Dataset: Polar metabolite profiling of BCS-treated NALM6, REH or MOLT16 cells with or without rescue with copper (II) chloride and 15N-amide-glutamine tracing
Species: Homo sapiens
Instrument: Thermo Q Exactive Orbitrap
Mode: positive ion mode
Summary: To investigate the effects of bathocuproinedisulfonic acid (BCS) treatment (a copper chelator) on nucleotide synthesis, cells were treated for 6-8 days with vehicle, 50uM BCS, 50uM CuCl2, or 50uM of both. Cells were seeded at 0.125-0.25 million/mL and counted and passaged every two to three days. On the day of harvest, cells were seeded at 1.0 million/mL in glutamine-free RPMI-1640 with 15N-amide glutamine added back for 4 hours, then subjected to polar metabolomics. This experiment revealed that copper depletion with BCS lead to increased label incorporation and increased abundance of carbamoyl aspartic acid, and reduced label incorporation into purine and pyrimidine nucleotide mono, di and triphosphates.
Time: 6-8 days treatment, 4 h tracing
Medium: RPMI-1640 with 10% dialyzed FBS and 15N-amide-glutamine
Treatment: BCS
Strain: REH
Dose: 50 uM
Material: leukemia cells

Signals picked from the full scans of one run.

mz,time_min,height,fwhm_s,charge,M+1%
87.399,1.82,8.0e5,22,-,-
692.554,1.82,7.6e5,22,1,46
724.548,1.82,6.8e5,16,1,56
81.394,1.82,4.4e5,22,-,-
823.638,1.82,4.3e5,18,1,46
84.507,1.82,4.2e5,25,-,-
86.951,1.82,4.0e5,22,-,-
84.285,1.82,3.9e5,16,-,-
804.549,1.82,3.8e5,15,-,-
256.850,1.82,3.8e5,26,-,-
675.538,1.82,3.3e5,20,-,-
81.618,1.82,3.0e5,23,-,-
690.537,1.82,2.7e5,22,-,-
810.674,1.82,2.7e5,47,-,-
842.655,1.82,2.6e5,38,-,-
820.581,1.82,2.4e5,19,-,-
865.644,1.82,2.3e5,22,-,-
392.253,1.82,2.1e5,9,-,-
532.386,1.82,2.0e5,15,-,-
681.479,1.82,2.0e5,18,-,-
184.070,1.82,1.8e5,16,-,-
87.063,1.82,1.8e5,20,-,-
84.732,1.82,1.2e5,10,-,-
184.074,1.84,7.2e5,25,-,-
816.640,1.84,4.7e5,31,1,44
131.082,1.84,4.5e5,21,-,-
774.630,1.84,4.0e5,25,1,48
716.555,1.84,3.7e5,22,-,-
86.060,1.84,3.3e5,18,-,-
114.103,1.84,3.3e5,16,-,-
466.175,1.84,3.0e5,26,-,-
195.088,1.84,2.7e5,20,-,-
211.119,1.84,2.5e5,13,-,-
164.082,1.84,2.2e5,34,-,-
401.340,1.84,2.1e5,26,-,-
740.557,1.84,2.0e5,13,-,-
823.600,1.84,2.0e5,25,-,-
222.099,1.84,2.0e5,24,-,-
299.257,1.84,1.9e5,10,-,-
342.190,1.84,1.7e5,13,-,-
473.264,1.84,1.4e5,19,-,-
221.117,1.84,1.4e5,19,-,-
718.535,1.87,9.7e5,26,1,48
284.069,1.87,8.3e5,9,-,-
312.100,1.87,7.8e5,10,-,-
862.622,1.87,7.5e5,26,1,45
745.592,1.87,6.5e5,23,-,-
421.317,1.87,6.0e5,19,1,33
701.552,1.87,5.7e5,25,1,43
813.679,1.87,5.6e5,39,1,53
704.521,1.87,5.4e5,23,1,51
721.554,1.87,3.8e5,20,-,-
485.358,1.87,3.5e5,29,-,-
728.519,1.87,3.1e5,19,-,-
295.189,1.87,3.0e5,31,-,-
338.341,1.87,2.7e5,31,-,-
352.320,1.87,2.5e5,54,-,-
689.554,1.87,2.2e5,25,-,-
269.174,1.87,2.2e5,32,-,-
356.242,1.87,2.2e5,13,-,-
476.004,1.87,2.2e5,38,-,-
576.409,1.87,2.0e5,16,-,-
972.729,1.87,1.9e5,44,-,-
355.283,1.87,1.8e5,22,-,-
133.080,1.87,1.7e5,34,-,-
388.211,1.87,1.5e5,13,-,-
738.540,1.87,1.4e5,20,-,-
327.007,1.89,4.1e5,25,-,-
352.159,1.89,3.5e5,17,-,-
336.325,1.89,2.8e5,37,-,-
327.252,1.89,2.6e5,19,-,-
432.237,1.89,2.6e5,22,-,-
269.210,1.89,2.4e5,31,-,-
78.174,1.89,2.4e5,28,-,-
664.526,1.89,2.3e5,29,-,-
449.348,1.89,2.2e5,26,-,-
267.195,1.89,2.0e5,22,-,-
648.626,1.89,1.7e5,26,-,-
308.279,1.89,1.6e5,20,-,-
291.252,1.89,1.5e5,25,-,-
475.087,1.92,5.2e5,28,1,29
105.034,1.92,4.1e5,31,-,-
329.004,1.92,3.5e5,26,-,-
870.990,1.92,1.8e5,15,-,-
343.152,1.97,6.2e5,35,1,26
441.126,1.97,5.7e5,22,1,30
124.082,1.97,3.9e5,19,-,-
475.012,1.97,3.2e5,34,-,-
209.154,1.97,3.1e5,34,-,-
415.210,1.97,2.8e5,16,-,-
309.226,1.97,2.7e5,23,-,-
811.664,1.97,1.7e5,19,-,-
255.122,1.97,1.6e5,16,-,-
544.342,1.97,1.4e5,13,-,-
294.205,1.97,1.3e5,13,-,-
524.372,1.99,8.8e5,26,1,30
118.065,1.99,6.1e5,41,-,-
243.684,1.99,4.5e5,32,-,-
373.174,1.99,2.8e5,19,-,-
444.032,1.99,2.0e5,16,-,-
271.226,1.99,1.9e5,17,-,-
167.107,1.99,1.6e5,43,-,-
276.195,1.99,1.6e5,34,-,-
253.216,1.99,1.6e5,16,-,-
265.179,1.99,1.5e5,19,-,-
522.356,2.01,3.0e5,28,-,-
163.133,2.01,2.0e5,72,-,-
205.159,2.01,1.6e5,26,-,-
269.138,2.01,1.6e5,13,-,-
496.340,2.04,5.3e5,34,1,31
192.139,2.04,2.0e5,25,-,-
782.596,2.04,1.4e5,15,-,-
176.071,2.06,7.2e5,34,-,-
264.078,2.06,6.4e5,29,-,-
251.185,2.06,5.3e5,29,-,-
211.169,2.06,2.0e5,41,-,-
266.075,2.06,1.9e5,32,-,-
406.999,2.06,1.7e5,26,-,-
182.104,2.09,2.0e5,88,-,-
195.138,2.09,1.6e5,31,-,-
281.139,2.09,1.6e5,13,-,-
86.084,2.11,2.3e5,13,-,-
123.075,2.11,2.0e5,22,-,-
82.053,2.11,1.9e5,9,-,-
242.175,2.11,1.8e5,44,-,-
188.093,2.11,1.7e5,29,-,-
124.093,2.11,1.6e5,12,-,-
152.101,2.11,1.5e5,18,-,-
127.106,2.11,1.4e5,12,-,-
502.041,2.14,2.5e5,28,-,-
309.126,2.14,2.3e5,38,-,-
378.986,2.14,2.0e5,31,-,-
180.175,2.14,2.0e5,21,-,-
476.306,2.14,1.6e5,12,-,-
473.083,2.14,1.5e5,12,-,-
318.053,2.14,1.4e5,15,-,-
163.148,2.14,1.3e5,18,-,-
168.077,2.16,3.2e5,32,-,-
211.119,2.16,2.3e5,29,-,-
432.279,2.16,2.2e5,23,-,-
222.099,2.16,2.2e5,26,-,-
224.114,2.16,2.2e5,35,-,-
218.104,2.16,2.1e5,26,-,-
157.109,2.16,2.1e5,18,-,-
150.066,2.16,2.1e5,62,-,-
222.135,2.16,2.1e5,26,-,-
139.062,2.16,2.0e5,12,-,-
234.134,2.16,1.9e5,18,-,-
238.130,2.16,1.9e5,22,-,-
217.119,2.16,1.7e5,87,-,-
141.103,2.16,1.3e5,21,-,-
201.099,2.16,1.1e5,13,-,-
198.186,2.19,3.4e5,37,-,-
229.199,2.19,2.6e5,41,-,-
193.159,2.19,1.8e5,28,-,-
237.169,2.19,1.7e5,19,-,-
211.133,2.19,1.3e5,7,-,-
330.053,2.21,2.2e5,47,-,-
211.097,2.21,2.0e5,21,-,-
358.367,2.21,2.0e5,82,-,-
227.164,2.21,1.3e5,18,-,-
388.253,2.23,3.2e5,25,-,-
302.243,2.23,2.7e5,19,-,-
217.107,2.23,2.0e5,48,-,-
236.047,2.23,1.8e5,10,-,-
208.170,2.23,1.7e5,26,-,-
193.144,2.26,3.3e5,28,-,-
343.294,2.26,3.0e5,23,-,-
214.180,2.26,2.8e5,50,-,-
349.067,2.28,8.0e5,35,-,-
212.165,2.28,7.4e5,15,-,-
380.035,2.28,3.7e5,29,-,-
249.134,2.28,2.2e5,38,-,-
170.097,2.28,1.4e5,22,-,-
157.136,2.31,7.3e5,16,-,-
230.175,2.31,2.9e5,18,-,-
300.200,2.33,6.0e5,19,-,-
344.226,2.33,4.5e5,21,-,-
216.196,2.33,2.0e5,40,-,-
450.269,2.33,1.6e5,7,-,-
461.358,2.33,1.4e5,13,-,-
269.137,2.33,1.2e5,7,-,-
620.360,2.36,2.6e5,7,-,-
180.102,2.36,2.5e5,31,-,-
202.087,2.36,1.7e5,21,-,-
222.032,2.38,4.3e5,13,-,-
210.135,2.38,2.2e5,114,-,-
219.113,2.38,2.2e5,15,-,-
212.114,2.38,1.9e5,28,-,-
256.175,2.41,4.6e5,10,-,-
193.109,2.41,4.4e5,29,-,-
529.049,2.41,4.1e5,12,-,-
198.149,2.41,3.8e5,10,-,-
164.082,2.41,3.1e5,21,-,-
86.079,2.41,2.8e5,18,-,-
196.097,2.41,2.7e5,34,-,-
365.007,2.41,2.3e5,9,-,-
172.108,2.41,2.3e5,31,-,-
216.124,2.41,2.1e5,24,-,-
256.263,2.41,2.0e5,122,-,-
101.035,2.41,1.9e5,44,-,-
146.093,2.41,1.9e5,18,-,-
100.051,2.41,1.9e5,18,-,-
221.170,2.41,1.7e5,24,-,-
147.092,2.41,1.7e5,119,-,-
205.109,2.41,1.7e5,19,-,-
193.061,2.41,1.6e5,41,-,-
153.091,2.41,1.6e5,15,-,-
445.051,2.43,5.7e5,10,-,-
460.082,2.43,4.9e5,12,-,-
370.045,2.43,4.2e5,16,-,-
283.174,2.43,3.8e5,18,-,-
338.097,2.43,3.4e5,12,-,-
150.079,2.43,3.3e5,7,-,-
398.046,2.43,2.5e5,15,-,-
119.060,2.43,2.4e5,47,-,-
123.092,2.43,2.0e5,116,-,-
219.057,2.43,1.9e5,47,-,-
173.201,2.43,1.9e5,101,-,-
310.110,2.43,1.6e5,16,-,-
240.063,2.45,9.6e5,15,-,-
446.992,2.45,7.6e5,10,-,-
404.074,2.45,4.5e5,13,-,-
280.092,2.45,3.6e5,7,-,-
147.055,2.45,3.5e5,7,-,-
462.966,2.45,3.4e5,15,-,-
237.098,2.45,2.3e5,25,-,-
437.075,2.45,2.1e5,15,-,-
174.149,2.45,1.7e5,18,-,-
393.158,2.45,1.6e5,32,-,-
357.087,2.45,1.4e5,15,-,-
73.076,2.48,9.0e5,19,-,-
151.087,2.48,5.0e5,28,-,-
170.093,2.48,4.5e5,31,-,-
432.085,2.48,3.4e5,15,-,-
178.098,2.48,2.9e5,52,-,-
207.124,2.48,2.7e5,34,-,-
191.093,2.48,2.6e5,90,-,-
167.073,2.48,2.5e5,24,-,-
236.114,2.48,2.3e5,25,-,-
350.059,2.48,2.2e5,40,-,-
223.119,2.48,2.0e5,63,-,-
355.171,2.48,1.8e5,32,-,-
232.119,2.48,1.7e5,25,-,-
154.061,2.48,1.7e5,23,-,-
261.047,2.48,1.5e5,21,-,-
181.072,2.48,1.5e5,12,-,-
125.108,2.48,1.4e5,9,-,-
180.077,2.48,1.2e5,12,-,-
206.093,2.50,1.4e5,19,-,-
300.070,2.55,2.3e5,22,-,-
377.094,2.58,4.6e5,24,-,-
249.086,2.58,2.5e5,29,-,-
111.067,2.58,2.0e5,107,-,-
461.010,2.58,1.8e5,24,-,-
260.063,2.58,1.1e5,12,-,-
114.092,2.60,9.0e5,34,-,-
125.084,2.60,7.7e5,12,-,-
120.068,2.60,7.4e5,29,-,-
168.079,2.60,5.1e5,19,-,-
241.081,2.60,4.5e5,24,-,-
135.055,2.60,3.7e5,32,-,-
295.091,2.60,2.9e5,34,-,-
82.053,2.60,2.6e5,21,-,-
413.125,2.60,2.4e5,13,-,-
208.016,2.60,2.2e5,18,-,-
194.081,2.60,2.2e5,19,-,-
271.054,2.60,1.9e5,15,-,-
86.084,2.60,1.9e5,9,-,-
98.048,2.60,1.6e5,9,-,-
367.077,2.63,6.9e5,25,-,-
431.035,2.63,6.7e5,24,1,20
283.029,2.63,2.8e5,43,-,-
389.105,2.63,2.7e5,24,-,-
387.111,2.63,2.3e5,24,-,-
341.140,2.63,2.2e5,16,-,-
221.056,2.63,1.9e5,28,-,-
193.078,2.63,1.8e5,22,-,-
394.069,2.63,1.6e5,15,-,-
368.069,2.63,1.4e5,16,-,-
211.046,2.63,1.4e5,18,-,-
221.092,2.63,1.3e5,22,-,-
237.196,2.63,1.3e5,9,-,-
208.108,2.65,2.2e5,49,-,-
229.070,2.67,3.1e5,24,-,-
138.092,2.67,2.5e5,37,-,-
123.100,2.67,1.6e5,76,-,-
279.096,2.70,7.9e5,25,1,23
124.063,2.70,7.8e5,31,-,-
251.102,2.70,5.3e5,27,-,-
295.056,2.70,1.9e5,16,-,-
387.089,2.70,1.8e5,30,-,-
478.091,2.70,1.5e5,19,-,-
385.095,2.70,1.3e5,10,-,-
120.056,2.72,9.9e5,16,-,-
351.081,2.72,8.8e5,30,1,17
347.079,2.72,4.5e5,31,-,-
388.056,2.72,2.2e5,25,-,-
310.110,2.72,1.7e5,62,-,-
267.097,2.72,1.2e5,33,-,-
338.341,2.72,1.2e5,24,-,-
197.092,2.75,9.8e5,47,-,-
168.123,2.75,3.0e5,30,-,-
169.097,2.77,8.4e5,35,-,-
283.091,2.77,3.1e5,21,-,-
324.090,2.77,2.2e5,28,-,-
266.113,2.77,1.4e5,10,-,-
188.056,2.80,6.1e5,30,-,-
86.079,2.80,2.4e5,27,-,-
298.095,2.80,2.3e5,16,-,-
171.088,2.80,2.2e5,53,-,-
111.055,2.82,6.1e5,66,-,-
210.099,2.82,1.4e5,46,-,-
626.027,2.85,1.6e5,10,-,-
132.066,2.85,1.4e5,6,-,-
176.082,2.85,1.2e5,18,-,-
212.056,2.87,9.6e5,31,-,-
225.087,2.87,3.7e5,40,-,-
220.072,2.87,3.4e5,44,-,-
299.086,2.87,2.5e5,37,-,-
337.102,2.87,2.4e5,55,-,-
269.076,2.87,2.1e5,35,-,-
250.118,2.87,2.1e5,58,-,-
278.112,2.87,1.7e5,30,-,-
332.330,2.87,1.4e5,19,-,-
235.913,2.90,4.2e5,24,-,-
624.028,2.90,2.8e5,24,-,-
103.955,2.90,2.6e5,31,-,-
169.145,2.90,2.2e5,76,-,-
128.071,2.90,1.6e5,131,-,-
222.135,2.90,1.5e5,62,-,-
128.051,2.90,1.5e5,6,-,-
208.155,2.90,1.4e5,32,-,-
216.124,2.90,1.2e5,13,-,-
554.105,2.92,9.4e5,37,1,26
417.020,2.92,8.9e5,30,1,21
135.081,2.92,2.6e5,282,-,-
168.079,2.92,1.9e5,9,-,-
188.025,2.92,1.6e5,18,-,-
355.062,2.92,1.5e5,18,-,-
309.226,2.92,1.2e5,30,-,-
98.048,2.92,1.2e5,15,-,-
576.089,2.92,1.1e5,13,-,-
233.914,2.95,5.4e5,24,-,-
358.069,2.95,2.1e5,22,-,-
118.050,2.95,2.1e5,16,-,-
343.038,2.95,1.8e5,19,-,-
151.050,2.95,1.4e5,9,-,-
105.954,2.95,1.3e5,21,-,-
134.081,2.97,2.4e5,19,-,-
169.072,2.97,1.7e5,101,-,-
278.074,2.97,1.7e5,22,-,-
189.114,2.97,1.6e5,62,-,-
166.087,2.97,1.6e5,13,-,-
174.088,2.97,1.5e5,35,-,-
269.045,2.97,1.2e5,12,-,-
363.024,3.00,5.3e5,21,-,-
323.032,3.00,4.9e5,22,-,-
194.045,3.00,2.2e5,21,-,-
207.124,3.00,2.0e5,65,-,-
180.113,3.00,1.6e5,50,-,-
100.051,3.00,1.4e5,50,-,-
213.160,3.00,1.4e5,30,-,-
136.051,3.00,1.1e5,16,-,-
200.056,3.02,8.4e5,19,-,-
324.063,3.02,1.5e5,37,-,-
378.998,3.02,1.4e5,10,-,-
188.129,3.02,1.0e5,13,-,-
271.092,3.04,7.3e5,28,-,-
304.299,3.04,3.2e5,41,-,-
342.046,3.04,2.8e5,24,-,-
114.055,3.04,2.8e5,32,-,-
524.098,3.04,2.1e5,56,-,-
444.379,3.04,1.8e5,79,-,-
90.055,3.04,1.4e5,22,-,-
142.123,3.04,1.1e5,27,-,-
128.107,3.04,1.0e5,16,-,-
164.067,3.04,9.0e4,15,-,-
246.169,3.07,9.7e5,24,1,14
141.066,3.07,6.0e5,53,-,-
156.066,3.07,3.4e5,115,-,-
112.039,3.07,2.1e5,54,-,-
172.108,3.07,1.8e5,59,-,-
205.109,3.07,1.7e5,70,-,-
185.045,3.07,1.5e5,13,-,-
245.113,3.07,1.5e5,34,-,-
224.103,3.07,1.3e5,40,-,-
247.130,3.07,1.2e5,54,-,-
371.107,3.07,1.0e5,10,-,-
396.084,3.09,3.7e5,31,-,-
132.066,3.09,2.7e5,32,-,-
170.118,3.09,2.1e5,65,-,-
184.084,3.09,1.9e5,31,-,-
206.140,3.09,1.8e5,15,-,-
162.103,3.09,1.6e5,46,-,-
72.044,3.09,1.0e5,37,-,-
124.082,3.12,3.4e5,31,-,-
340.112,3.12,3.2e5,34,-,-
235.130,3.12,1.4e5,34,-,-
202.181,3.12,1.2e5,15,-,-
